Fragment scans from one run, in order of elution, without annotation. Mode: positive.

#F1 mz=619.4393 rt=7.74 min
619.4391 100
540.0053 8
477.9908 3
558.0161 3
475.9907 2
455.9866 1
413.9765 1
393.9691 1
415.9699 1
331.9524 1
541.0114 1
351.9595 1
289.9454 1
457.9846 1

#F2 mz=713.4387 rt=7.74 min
713.4363 100
711.4317 9
200.9493 8
378.9159 6
711.0948 6
90.9753 4

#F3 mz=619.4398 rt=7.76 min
619.4391 100
540.0051 36
477.9891 13
558.0163 11
475.9944 9
393.9690 8
455.9888 7
415.9730 5
541.0073 4
331.9546 4
413.9789 3
351.9608 3
289.9433 2
269.9328 2
311.9485 2
291.9378 2
457.9785 2
290.9241 2
373.9592 2
186.9644 2
559.0170 2
287.9461 1

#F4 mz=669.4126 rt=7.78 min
669.4101 100
200.9493 8
216.9242 4
622.0159 4
666.3970 3
218.9163 3
226.9510 3
330.9130 2
626.3818 2

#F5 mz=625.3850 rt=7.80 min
622.0295 100
625.3856 33
623.0303 26
540.0059 12
477.9877 6
558.0183 4
541.0107 3

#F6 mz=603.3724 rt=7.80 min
603.3714 100
307.2599 1
200.9512 1
308.2690 1
226.9480 1

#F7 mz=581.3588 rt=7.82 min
581.3578 100
307.2628 2
308.2644 1
128.9520 1

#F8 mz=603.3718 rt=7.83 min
603.3738 100
200.9521 4
226.9528 2
216.9263 2
128.9534 2

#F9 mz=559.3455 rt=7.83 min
559.3445 100
307.2614 1

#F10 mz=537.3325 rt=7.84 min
537.3320 100
307.2603 1
200.9511 1
308.2673 1
95.0837 1

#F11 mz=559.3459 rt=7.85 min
559.3450 100
158.9635 1
307.2651 1
226.9518 1
133.0831 1
557.3566 1

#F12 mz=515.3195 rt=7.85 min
515.3184 100
307.2642 2
89.0584 1
133.0868 1

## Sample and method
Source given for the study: Marine Sediment
Mass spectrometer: impact
Sample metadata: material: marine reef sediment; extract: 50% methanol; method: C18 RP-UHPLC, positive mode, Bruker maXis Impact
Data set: SEED Sediment Samples Dec 2018
